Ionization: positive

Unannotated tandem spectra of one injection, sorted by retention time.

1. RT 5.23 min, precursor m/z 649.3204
139.074=4;149.095=5;227.128=6;228.126=4;245.137=7;316.162=4;335.164=5;335.234=8;336.171=4;337.139=4;431.240=5;461.227=4;475.234=6;611.339=4;646.405=5;647.340=12;647.400=10;649.319=100

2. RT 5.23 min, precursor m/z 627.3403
101.059=21;121.104=8;171.100=16;213.112=14;227.126=33;313.182=13;331.189=17;383.207=13;393.974=12;397.221=15;401.217=11;439.231=25;453.243=23;542.011=8;609.329=13;624.031=100;625.039=16;625.317=25

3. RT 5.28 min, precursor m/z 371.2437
83.087=14;125.097=19;167.100=11;169.121=16;171.100=24;177.127=12;195.105=10;227.130=10;253.160=10;269.267=11;275.145=11;293.210=17;313.185=14;331.191=15;338.222=11;351.182=17;369.266=11;371.243=100

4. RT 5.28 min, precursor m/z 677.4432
99.044=3;141.089=3;159.118=3;167.104=3;184.070=9;209.138=4;227.128=7;245.141=3;295.154=3;397.223=3;657.407=3;674.353=4;674.389=4;674.430=4;675.346=6;675.377=11;675.412=9;677.444=100

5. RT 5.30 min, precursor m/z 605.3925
133.102=10;142.087=21;154.085=28;172.100=9;205.122=8;227.129=13;396.240=10;396.308=10;399.229=10;425.336=11;426.322=65;427.356=20;444.336=10;587.357=9;588.371=13;602.363=11;603.393=11;605.386=100

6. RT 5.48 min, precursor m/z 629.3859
87.045=11;131.087=5;153.096=5;171.084=5;187.113=24;188.114=7;203.137=5;241.138=4;293.210=5;295.227=5;315.195=100;316.200=18;439.266=6;443.256=5;455.257=4;591.417=5;626.328=8;627.358=11

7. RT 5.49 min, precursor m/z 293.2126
123.080=4;128.058=4;138.127=3;142.088=8;143.055=4;149.094=4;151.112=14;165.083=3;165.124=8;181.124=4;189.161=3;236.211=4;261.070=6;274.096=4;275.218=4;277.183=5;291.190=6;293.212=100

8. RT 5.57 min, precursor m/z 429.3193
95.086=9;121.101=13;149.131=8;171.142=11;175.134=9;181.099=7;183.116=10;185.131=9;189.160=7;193.124=7;196.126=8;265.184=7;272.214=8;344.981=9;377.200=7;409.280=7;427.268=10;429.317=100

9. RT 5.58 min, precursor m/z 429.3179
117.091=7;147.106=7;175.127=9;177.129=5;184.133=7;185.135=5;201.125=5;383.159=5;387.327=5;391.335=7;393.267=6;403.195=5;409.335=5;410.310=5;413.307=9;414.325=5;427.280=10;429.317=100

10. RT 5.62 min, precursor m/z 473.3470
95.084=13;107.090=10;117.092=21;121.099=16;143.108=11;146.111=27;147.117=13;175.129=10;177.162=13;204.151=9;237.160=11;247.111=9;286.243=10;429.341=9;455.356=13;457.335=24;471.339=17;473.351=100

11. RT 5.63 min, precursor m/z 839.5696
87.046=2;184.076=4;193.082=2;204.096=2;209.098=2;221.142=2;237.154=2;243.182=2;245.216=2;320.226=2;351.296=2;453.184=2;491.304=2;818.591=2;835.659=2;836.608=4;837.461=7;839.569=100

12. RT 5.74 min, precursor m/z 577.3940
85.103=2;133.084=5;175.108=2;211.205=2;309.194=2;353.232=3;455.328=2;495.390=17;496.402=3;556.339=2;557.336=2;559.362=2;561.368=3;574.385=2;575.282=15;575.359=3;575.397=2;577.391=100

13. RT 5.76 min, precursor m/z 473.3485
99.043=9;133.100=13;139.110=15;147.119=7;161.098=7;161.131=8;163.036=8;187.106=8;189.160=8;205.121=8;289.181=11;297.218=8;435.291=10;436.342=8;453.340=17;455.346=9;471.344=100;473.346=90

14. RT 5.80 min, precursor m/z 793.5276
133.101=6;153.090=3;177.116=3;227.127=10;253.144=4;271.137=3;675.460=6;693.478=32;694.473=15;694.518=5;711.461=3;789.398=4;789.446=3;790.612=3;791.475=5;791.520=6;791.588=3;793.527=100

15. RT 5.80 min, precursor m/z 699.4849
87.043=11;97.066=13;101.058=100;117.092=16;143.086=12;159.103=26;217.142=14;227.125=17;253.156=15;275.184=11;276.192=13;281.256=20;439.836=10;451.305=15;605.427=60;606.427=16;696.421=11;697.415=31

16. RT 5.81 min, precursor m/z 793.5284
117.088=3;123.117=3;125.097=3;127.109=3;225.111=2;227.127=3;469.247=3;614.386=3;675.467=4;693.469=17;694.476=8;695.490=2;789.415=3;790.439=3;790.572=2;791.446=6;791.596=2;793.528=100

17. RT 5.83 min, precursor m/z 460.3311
95.084=16;105.075=16;117.090=71;157.107=19;175.128=26;258.997=20;333.181=17;379.166=42;397.176=55;415.179=58;433.197=100;434.194=26;442.275=16;443.355=20;451.203=50;456.200=30;457.278=16;457.339=39

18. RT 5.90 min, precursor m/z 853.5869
117.089=1;121.101=1;149.094=1;175.132=1;184.074=2;365.236=1;487.297=1;509.314=1;511.325=1;525.346=1;645.403=1;833.558=1;849.638=2;850.439=1;850.567=1;850.615=1;851.564=1;853.586=100

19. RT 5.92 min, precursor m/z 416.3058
87.046=14;99.079=10;108.085=33;115.076=14;117.090=100;118.093=15;137.105=20;146.113=10;157.120=14;161.094=9;166.129=15;175.133=87;176.136=9;233.175=23;271.203=11;315.220=12;321.285=7;414.253=10

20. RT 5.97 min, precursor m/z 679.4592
91.049=5;105.073=4;165.127=5;184.072=7;227.124=4;337.214=4;341.218=8;359.228=7;489.299=4;641.366=4;676.361=4;676.440=6;676.481=4;676.923=4;677.381=8;677.416=11;677.465=11;679.459=100

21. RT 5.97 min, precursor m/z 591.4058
99.046=3;133.089=3;141.162=3;147.105=2;155.101=4;159.109=2;177.104=2;227.125=3;232.125=3;249.141=3;371.241=3;495.316=2;588.369=3;588.422=5;589.302=3;589.374=4;589.433=4;591.408=100

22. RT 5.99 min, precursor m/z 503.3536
85.103=5;89.059=9;111.083=4;133.085=10;141.164=6;155.101=8;177.110=7;379.160=8;395.728=4;397.174=9;415.180=23;416.182=7;433.194=9;434.195=7;438.204=4;456.205=7;501.317=7;503.355=100

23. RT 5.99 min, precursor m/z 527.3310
85.101=16;89.059=20;97.066=6;99.118=8;133.087=21;141.162=9;221.138=10;254.142=10;327.202=8;395.229=7;507.328=10;509.322=6;509.361=7;524.321=10;524.832=8;525.314=17;525.373=10;527.332=100

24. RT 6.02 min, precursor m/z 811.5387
133.086=1;807.589=4;808.592=2;809.481=1;809.591=1;811.539=100

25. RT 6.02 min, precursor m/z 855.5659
89.058=1;125.098=1;133.085=2;141.173=1;155.148=1;289.142=1;290.183=1;305.139=1;353.172=1;433.280=1;513.316=1;529.329=1;851.573=5;851.614=6;852.463=1;852.592=4;853.589=17;855.565=100

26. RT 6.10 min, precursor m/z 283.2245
95.087=12;97.102=6;114.088=6;135.114=8;145.117=6;149.132=6;161.129=9;168.005=6;175.146=6;182.151=6;199.170=6;212.098=9;214.105=6;236.136=6;245.221=7;264.246=6;281.205=6;283.224=100

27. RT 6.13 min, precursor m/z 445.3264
95.085=3;97.063=3;99.081=2;108.089=6;109.099=4;117.091=19;137.106=7;157.122=2;163.151=3;173.137=4;175.131=9;233.177=3;309.236=3;369.301=4;425.347=3;427.326=4;429.373=2;443.297=100

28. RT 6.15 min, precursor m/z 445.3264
95.082=6;108.086=24;117.090=59;121.102=8;133.101=8;137.108=11;137.131=6;166.125=7;175.134=28;233.174=9;369.290=7;409.348=6;425.296=15;425.342=9;427.325=6;428.323=6;443.298=100;443.356=7

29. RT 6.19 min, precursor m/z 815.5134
115.074=2;121.066=2;184.072=4;246.190=2;268.167=2;471.239=2;480.372=2;515.259=15;516.273=4;517.267=2;551.296=2;607.357=2;729.400=7;811.554=5;812.559=3;812.630=2;813.478=6;815.511=100

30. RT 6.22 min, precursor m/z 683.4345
133.082=1;147.116=1;172.098=1;176.103=1;184.072=2;243.124=1;500.398=2;501.403=2;518.404=4;519.415=1;597.321=2;598.317=1;640.485=1;679.411=1;680.411=2;680.486=2;681.430=3;683.434=100

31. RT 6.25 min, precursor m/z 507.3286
85.103=2;89.061=2;119.086=2;133.089=2;142.167=1;149.137=2;157.125=2;231.151=2;243.116=2;271.186=2;359.250=2;369.314=2;421.217=3;440.315=1;465.220=4;504.354=2;505.276=2;507.328=100

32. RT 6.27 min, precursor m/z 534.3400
85.104=7;89.059=5;121.102=4;133.085=12;141.166=6;144.077=5;155.104=5;177.109=7;199.130=4;257.250=5;391.348=4;452.392=3;457.351=32;458.349=4;531.352=18;531.838=9;532.354=9;534.337=100

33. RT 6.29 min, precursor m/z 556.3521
85.100=3;89.060=11;133.085=11;144.078=2;166.090=3;177.112=9;210.119=5;257.247=2;294.713=2;316.734=2;461.261=3;545.359=5;545.856=4;553.278=3;553.346=5;553.869=11;554.373=7;556.351=100

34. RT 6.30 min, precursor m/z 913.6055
133.085=1;177.106=1;209.159=1;293.214=1;369.291=1;370.298=1;413.321=1;465.225=1;471.233=1;559.289=2;560.297=1;603.324=1;909.612=25;910.524=1;910.614=17;911.510=1;911.622=13;913.607=100

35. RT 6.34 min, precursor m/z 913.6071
89.059=1;133.085=1;909.622=7;910.625=4;911.527=1;911.624=2;913.608=100

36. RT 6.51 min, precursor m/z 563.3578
85.100=9;89.058=7;99.117=5;131.068=2;133.084=2;141.164=11;151.113=2;175.139=2;177.112=6;188.103=4;232.124=4;402.357=2;560.351=7;560.839=3;560.880=3;561.350=23;561.397=96;563.359=100

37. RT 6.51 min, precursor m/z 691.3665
133.087=1;135.117=2;177.113=3;179.121=1;184.071=3;304.161=2;504.340=1;571.416=8;572.421=2;591.437=2;611.484=2;612.475=4;688.441=3;688.509=3;689.368=2;689.442=3;689.524=2;691.365=100

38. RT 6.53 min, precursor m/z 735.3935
133.088=2;415.237=2;475.344=2;615.444=12;617.445=2;633.453=2;634.456=5;635.459=2;655.503=3;656.494=2;718.448=2;731.430=2;732.406=3;732.462=4;732.534=2;733.451=6;733.493=4;735.394=100

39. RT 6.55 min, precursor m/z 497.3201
85.103=7;89.056=2;99.116=1;115.074=2;117.090=3;133.083=7;141.091=1;141.162=4;177.109=4;221.138=2;416.759=1;417.248=2;439.311=2;477.354=1;494.313=6;494.803=3;495.320=34;497.321=100

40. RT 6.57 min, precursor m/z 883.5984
485.323=1;508.309=1;879.612=3;879.644=4;880.634=3;881.515=1;881.564=2;881.632=1;883.596=100

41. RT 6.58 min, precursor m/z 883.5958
133.085=1;411.322=1;425.222=1;569.312=1;681.418=1;695.435=1;879.637=4;880.449=1;880.515=1;880.601=3;880.659=3;881.504=1;881.584=3;883.597=100

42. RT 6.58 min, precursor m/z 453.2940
83.082=2;85.101=5;87.046=3;117.094=4;137.130=4;141.163=3;161.098=3;175.151=2;201.126=3;232.129=3;235.127=3;439.321=6;450.286=4;450.786=6;451.288=3;451.311=3;451.360=4;453.295=100

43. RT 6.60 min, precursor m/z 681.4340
97.104=2;135.081=2;138.137=2;141.163=2;177.117=2;184.072=3;197.099=2;265.167=2;413.218=2;469.300=2;493.331=4;624.438=2;663.430=2;677.439=2;678.443=7;678.936=2;679.420=6;681.433=100

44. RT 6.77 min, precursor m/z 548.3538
85.101=2;89.058=2;101.065=2;117.090=2;131.073=2;133.085=2;141.161=5;166.088=2;177.113=3;210.113=2;222.135=2;296.200=2;507.313=3;509.323=6;545.355=10;545.880=5;546.365=8;548.353=100

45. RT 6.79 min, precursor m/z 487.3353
133.101=4;175.110=2;287.194=2;339.265=2;409.307=4;423.325=14;424.327=5;425.328=3;427.323=2;439.320=14;440.320=3;441.334=9;451.314=3;467.318=3;469.331=100;470.336=30;471.340=6;485.326=43

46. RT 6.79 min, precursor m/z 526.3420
85.102=6;89.068=2;117.090=5;133.083=2;141.165=10;142.168=2;161.120=2;175.115=2;177.114=2;200.213=2;245.197=2;309.193=2;467.318=2;509.402=4;523.338=8;523.864=4;524.343=54;526.340=100

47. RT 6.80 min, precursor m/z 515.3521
81.031=23;115.073=18;117.089=16;133.087=20;141.163=16;156.095=20;157.102=16;177.113=8;185.115=33;214.139=14;245.142=14;277.178=8;311.184=16;445.271=8;455.318=11;512.329=9;513.356=46;515.354=100

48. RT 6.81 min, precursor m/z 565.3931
81.031=26;99.080=25;101.095=35;117.091=100;157.105=40;175.132=64;179.116=66;186.125=53;208.139=34;215.148=20;233.172=31;244.168=26;389.253=22;433.284=21;491.320=19;505.339=20;562.391=35;563.371=41

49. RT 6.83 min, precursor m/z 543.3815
81.031=23;87.046=16;117.091=85;157.104=16;175.134=52;186.124=100;206.143=25;215.144=47;233.176=80;235.161=17;244.166=25;273.202=23;389.251=23;447.292=36;487.321=23;505.340=30;541.355=21;541.397=17

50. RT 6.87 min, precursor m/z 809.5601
184.071=1;805.605=1;806.476=1;806.604=1;807.492=1;807.528=1;809.559=100

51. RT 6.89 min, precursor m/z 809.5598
184.073=2;227.143=1;532.399=1;805.487=1;805.599=2;806.568=1;806.615=2;807.363=1;807.468=1;807.522=1;807.573=1;809.559=100

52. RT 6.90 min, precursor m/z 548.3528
89.059=7;133.088=3;157.102=4;177.113=3;188.107=3;210.116=6;232.126=6;254.143=2;273.186=3;439.250=3;515.855=3;537.365=6;537.838=3;537.868=5;545.404=36;545.871=6;546.402=20;548.353=100

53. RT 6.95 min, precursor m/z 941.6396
89.060=1;465.334=5;466.332=2;497.362=1;937.689=6;938.637=1;938.689=2;939.679=1;941.639=100

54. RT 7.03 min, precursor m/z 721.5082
718.556=1;721.508=100

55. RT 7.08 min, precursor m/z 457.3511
191.177=1;233.153=1;421.346=4;437.341=6;438.349=2;439.358=4;440.357=2;455.352=57;457.350=100

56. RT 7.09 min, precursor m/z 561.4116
87.044=2;99.081=4;101.096=2;108.086=15;115.076=4;117.090=11;137.107=18;146.113=2;166.127=9;175.133=17;195.147=2;204.154=6;233.176=7;291.212=3;501.375=6;559.383=100

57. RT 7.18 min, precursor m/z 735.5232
184.071=1;732.482=1;733.450=2;735.523=100

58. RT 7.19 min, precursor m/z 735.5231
89.059=1;117.088=1;175.136=1;182.121=1;184.071=1;185.134=1;205.145=1;211.099=1;231.056=1;417.271=1;421.236=1;729.936=1;731.572=1;732.465=2;732.582=1;733.473=2;733.542=1;735.522=100

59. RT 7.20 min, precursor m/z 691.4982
133.086=1;184.073=1;389.211=1;689.441=1;689.954=1;691.497=100

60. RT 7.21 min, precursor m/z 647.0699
81.030=7;117.092=11;157.124=6;172.103=8;177.111=8;186.126=7;199.129=5;215.148=6;235.792=6;265.148=5;273.182=6;313.309=5;322.239=6;593.381=6;639.409=6;645.084=26;645.415=31;647.067=100

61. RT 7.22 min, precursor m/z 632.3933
89.061=6;117.090=5;133.086=7;144.077=4;166.088=6;175.133=4;177.111=9;210.114=6;233.172=4;276.161=4;280.154=4;623.442=5;625.064=5;628.911=11;629.419=11;630.401=21;630.746=13;632.393=100

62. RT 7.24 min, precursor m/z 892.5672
89.061=4;133.086=2;177.111=3;186.136=1;283.262=2;289.158=1;419.222=1;439.365=1;457.325=1;861.556=1;877.491=1;882.064=2;888.594=2;889.556=3;890.089=17;890.585=27;890.699=1;892.564=100

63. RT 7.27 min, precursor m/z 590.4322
87.044=11;99.080=11;108.086=36;115.074=8;117.090=46;137.106=37;146.111=8;157.123=12;166.127=22;175.133=46;195.149=8;204.155=23;233.175=28;262.196=11;291.217=11;588.033=84;588.366=100;588.699=52

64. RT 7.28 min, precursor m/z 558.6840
85.101=3;89.060=7;133.087=8;144.078=4;166.093=5;177.111=5;188.099=4;210.115=4;232.129=4;254.140=3;339.891=2;366.271=2;377.215=2;551.345=4;551.681=2;556.677=5;557.020=4;558.681=100

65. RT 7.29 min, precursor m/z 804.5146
85.101=1;89.060=2;133.085=3;161.115=1;177.114=2;199.126=1;221.137=1;243.148=1;265.164=1;313.308=1;357.340=1;793.531=2;794.018=2;800.557=1;801.509=1;802.035=30;802.537=29;804.514=100

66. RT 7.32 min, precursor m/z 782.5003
89.060=3;117.089=1;133.085=2;166.091=1;177.113=2;222.141=1;377.216=1;703.493=1;749.494=1;771.510=1;772.015=2;772.495=1;773.013=1;778.546=1;779.549=8;780.021=19;780.524=19;782.499=100

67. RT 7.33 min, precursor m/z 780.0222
89.060=16;117.089=8;133.085=17;144.075=13;177.109=11;221.133=5;313.313=6;377.211=6;388.281=6;749.495=8;750.007=10;750.509=10;771.511=12;772.001=9;777.546=19;778.039=18;778.472=12;780.020=100

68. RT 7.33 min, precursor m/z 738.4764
89.059=3;133.085=3;166.091=1;177.112=3;199.126=1;221.139=3;243.152=1;265.167=1;309.189=1;313.309=1;727.484=3;727.987=2;728.487=1;735.469=1;735.520=2;735.997=26;736.498=23;738.474=100

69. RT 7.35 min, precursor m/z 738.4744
89.061=2;133.086=2;144.078=1;177.113=1;221.137=1;254.145=1;333.189=1;377.218=1;421.247=1;705.472=1;727.485=2;727.984=1;728.488=1;735.475=2;735.524=3;735.996=18;736.498=17;738.474=100

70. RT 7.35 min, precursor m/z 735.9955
89.060=15;131.072=5;133.085=16;177.114=12;199.128=4;221.137=6;313.308=4;320.173=4;333.186=5;366.267=6;705.471=7;727.479=9;727.992=9;728.487=8;733.523=12;734.022=16;734.445=4;735.997=100

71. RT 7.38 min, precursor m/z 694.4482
89.059=2;117.091=1;133.085=3;177.112=2;221.138=1;232.129=1;313.312=1;377.210=1;661.444=1;661.946=1;683.456=3;683.958=2;684.459=1;691.439=1;691.499=1;691.970=23;692.471=19;694.448=100

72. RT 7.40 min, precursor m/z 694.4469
89.060=4;115.074=1;133.085=3;144.079=2;166.091=1;177.114=3;188.103=1;232.128=1;333.190=1;650.419=1;661.947=2;683.462=2;683.959=2;691.437=2;691.496=3;691.971=15;692.474=16;694.448=100

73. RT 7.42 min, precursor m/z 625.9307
89.060=20;133.086=25;177.111=17;221.138=8;245.936=8;254.143=8;333.189=6;377.216=10;505.294=8;540.008=8;541.011=7;617.419=22;617.919=21;618.418=7;622.031=45;623.032=100;624.035=16;625.930=84

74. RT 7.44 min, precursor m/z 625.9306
89.060=13;117.090=7;133.085=13;144.077=5;177.112=10;188.104=7;210.117=5;245.938=5;393.969=5;540.003=7;541.009=7;617.416=11;617.917=17;618.423=7;622.029=49;623.031=100;624.036=20;625.930=53
